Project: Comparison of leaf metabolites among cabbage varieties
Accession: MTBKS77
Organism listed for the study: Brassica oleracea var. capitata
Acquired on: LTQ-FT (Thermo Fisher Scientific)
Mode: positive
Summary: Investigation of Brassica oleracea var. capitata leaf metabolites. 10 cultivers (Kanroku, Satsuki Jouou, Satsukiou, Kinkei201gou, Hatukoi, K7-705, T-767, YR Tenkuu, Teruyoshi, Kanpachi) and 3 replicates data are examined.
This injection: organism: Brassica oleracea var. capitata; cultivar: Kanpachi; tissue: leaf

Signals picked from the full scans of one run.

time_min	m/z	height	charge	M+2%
17.08	205.097	7.6e5	1	-
17.08	246.123	3.6e5	1	-
17.08	205.096	2.0e5	1	-
17.08	205.094	1.5e5	1	-
17.08	409.186	7.5e4	-	-
17.08	246.119	5.6e4	1	-
17.11	857.248	1.6e5	1	-
17.11	246.122	9.9e4	1	-
17.13	653.158	2.0e5	1	6
17.13	670.184	8.7e4	-	-
17.24	466.095	4.6e5	1	10
17.24	369.111	3.0e5	1	-
17.24	483.121	1.7e5	1	9
17.24	817.172	6.6e4	-	-
17.24	369.108	6.3e4	1	-
17.24	931.182	5.1e4	-	-
17.24	369.102	5.0e4	1	-
17.28	466.089	5.0e4	-	-
17.31	379.038	5.8e4	-	-
17.38	503.075	1.1e5	-	-
17.43	376.029	6.2e4	-	-
17.49	236.184	5.3e4	-	-
17.56	566.207	1.2e5	1	-
17.65	702.296	6.1e4	-	-
17.65	236.184	5.5e4	-	-
17.68	374.144	5.8e4	-	-
18.08	235.180	2.6e5	-	-
18.21	386.051	3.7e5	1	3
18.21	386.047	6.3e4	-	-
18.24	380.032	1.2e5	1	15
18.27	236.184	6.2e4	-	-
18.35	339.107	3.5e5	1	-
18.35	339.104	8.1e4	-	-
18.35	339.100	5.6e4	1	-
18.38	355.102	1.2e5	-	-
18.46	318.156	9.2e5	1	-
18.46	235.180	2.8e5	-	-
18.46	319.159	2.1e5	-	-
18.46	318.149	1.7e5	1	-
18.46	318.153	1.7e5	1	-
18.60	236.184	5.8e4	-	-
18.64	380.032	1.3e5	1	-
18.72	399.122	6.5e5	1	-
18.72	496.105	5.7e5	1	13
18.72	877.194	1.3e5	1	-
18.72	399.119	1.1e5	-	-
18.72	479.078	1.0e5	1	-
18.72	513.132	9.3e4	1	-
18.72	399.111	8.4e4	-	-
18.72	974.176	8.4e4	-	-
18.75	496.098	6.1e4	-	-
18.85	470.104	1.1e5	-	-
18.94	387.128	8.2e4	-	-
18.94	457.127	6.8e4	-	-
18.94	369.118	5.3e4	-	-
18.97	613.126	4.1e5	1	-
19.07	633.202	4.3e5	1	-
19.07	332.171	1.4e5	-	-
19.10	235.180	2.8e5	-	-
19.10	874.298	1.6e5	1	-
19.15	476.227	6.8e4	1	-
19.18	663.213	1.3e5	1	-
19.18	904.308	7.5e4	-	-
19.31	310.165	2.1e5	-	-
19.36	556.105	6.6e5	1	6
19.36	404.155	1.4e5	1	-
19.46	235.180	3.1e5	-	-
19.46	387.201	1.6e5	-	-
19.61	236.184	6.5e4	-	-
19.61	531.170	6.0e4	-	-
19.83	322.092	5.4e4	-	-
19.86	236.184	6.3e4	-	-
20.18	379.038	6.2e4	-	-
20.45	341.134	7.3e4	-	-
20.48	380.032	1.4e5	-	-
20.48	251.085	1.3e5	-	-
20.52	455.108	5.5e4	-	-
20.62	438.136	5.0e4	1	-
20.70	236.184	7.2e4	-	-
20.73	380.032	1.2e5	-	-
20.76	418.022	2.8e5	1	18
20.82	236.184	6.7e4	-	-
21.00	437.149	3.9e5	1	5
21.07	839.261	2.0e5	1	-
21.07	1080.355	1.4e5	1	-
21.07	839.243	6.0e4	-	-
21.12	869.271	8.1e4	1	-
21.15	573.192	6.6e4	-	-
21.28	235.180	3.3e5	-	-
21.58	348.165	6.7e4	-	-
21.61	236.184	6.3e4	-	-
21.64	380.032	1.2e5	-	-
22.08	235.183	5.0e4	-	-
22.23	235.180	3.4e5	1	-
22.23	164.020	1.0e5	-	-
22.26	164.020	9.8e4	-	-
22.29	236.184	6.9e4	-	-
22.35	470.108	5.7e4	-	-
22.41	469.353	5.2e4	-	-
22.71	496.131	6.3e5	-	-
22.71	469.121	1.5e5	1	-
22.71	498.127	7.0e4	-	-
22.74	235.180	3.5e5	1	-
22.83	449.994	5.4e4	-	-
22.90	1123.677	9.7e4	1	24
22.93	323.123	1.2e6	1	2
22.93	628.213	1.0e6	1	4
22.93	323.121	2.4e5	1	11
22.93	307.100	1.9e5	-	-
22.93	914.371	1.8e5	1	19
22.93	323.117	1.8e5	1	-
22.96	306.097	1.4e6	1	-
22.96	611.187	7.0e5	1	8
22.96	306.094	2.1e5	1	-
22.96	306.091	1.8e5	1	-
23.07	378.035	4.4e5	1	33
23.07	320.113	1.2e5	-	-
23.11	355.150	6.2e4	-	-
23.28	531.179	8.2e4	-	-
23.28	772.227	7.1e4	1	-
23.28	408.070	5.6e4	-	-
23.31	531.170	1.2e6	1	3
23.31	772.266	4.3e5	1	9
23.31	772.250	6.3e4	1	-
23.35	1162.304	7.0e4	-	-
23.38	391.045	6.0e5	1	8
23.38	353.134	1.7e5	1	-
23.38	408.071	1.7e5	1	-
23.38	336.107	1.6e5	1	-
23.38	520.103	1.3e5	1	-
23.38	391.041	1.0e5	-	-
23.38	391.035	8.6e4	1	8
23.38	999.318	6.7e4	1	-
23.38	465.165	6.3e4	-	-
23.41	353.134	1.9e5	1	-
23.48	526.142	5.1e4	-	-
23.54	236.184	7.2e4	-	-
23.66	235.180	3.4e5	-	-
23.85	469.353	5.3e4	-	-
24.21	377.041	8.7e4	-	-
24.26	457.206	5.7e4	-	-
24.29	235.180	3.3e5	-	-
24.33	378.035	4.7e5	1	30
24.51	501.093	3.5e5	1	17
24.78	235.180	3.4e5	-	-
24.97	526.142	1.0e5	-	-
24.97	236.184	5.7e4	-	-
25.00	608.136	8.0e4	-	-
25.22	737.228	7.7e5	1	11
25.22	978.323	1.9e5	1	19
25.22	737.193	1.1e5	1	-
25.32	236.184	6.7e4	-	-
25.41	619.276	8.5e4	1	-
25.54	707.218	5.1e4	-	-
25.73	236.184	7.9e4	-	-
25.85	469.353	6.1e4	-	-
25.98	533.065	2.8e5	1	19
26.03	235.180	3.5e5	1	-
26.31	236.184	7.4e4	-	-
26.53	235.180	3.5e5	1	-
26.53	224.185	6.3e4	-	-
26.72	737.228	5.7e4	-	-
26.82	235.180	3.5e5	1	-
26.94	353.134	6.3e4	-	-
26.94	336.107	5.6e4	-	-
27.00	266.232	5.0e4	1	-
27.11	810.415	2.4e5	-	-
27.33	235.180	3.6e5	1	-
27.33	380.032	1.5e5	-	-
27.33	565.036	6.8e4	-	-
27.67	235.180	3.6e5	-	-
27.77	236.184	7.4e4	-	-
28.00	235.180	3.7e5	1	-
28.27	236.184	7.7e4	-	-
28.40	236.184	8.3e4	-	-
28.74	235.180	3.7e5	1	-
28.84	469.353	6.0e4	-	-
28.99	236.184	7.7e4	-	-
29.03	380.032	1.6e5	1	15
29.14	235.180	3.8e5	-	-
29.25	236.184	8.2e4	-	-
29.25	469.353	6.1e4	-	-
29.37	810.917	2.0e5	-	-
29.43	469.353	6.7e4	1	-
29.80	235.180	3.9e5	1	-
29.90	236.184	8.6e4	-	-
29.94	810.899	5.4e4	1	-
29.97	266.232	4.9e4	-	-
30.02	236.184	8.1e4	-	-
30.31	811.418	1.0e5	-	-
30.34	235.180	3.8e5	-	-
30.34	469.353	6.3e4	1	-
30.56	236.184	8.0e4	1	-
30.97	609.270	5.7e4	1	-
31.03	244.191	6.1e4	-	-
31.20	235.180	3.9e5	-	-
31.34	469.353	6.0e4	-	-
31.40	236.184	8.8e4	-	-
31.56	378.039	5.2e4	1	-
31.60	810.372	5.1e4	-	-
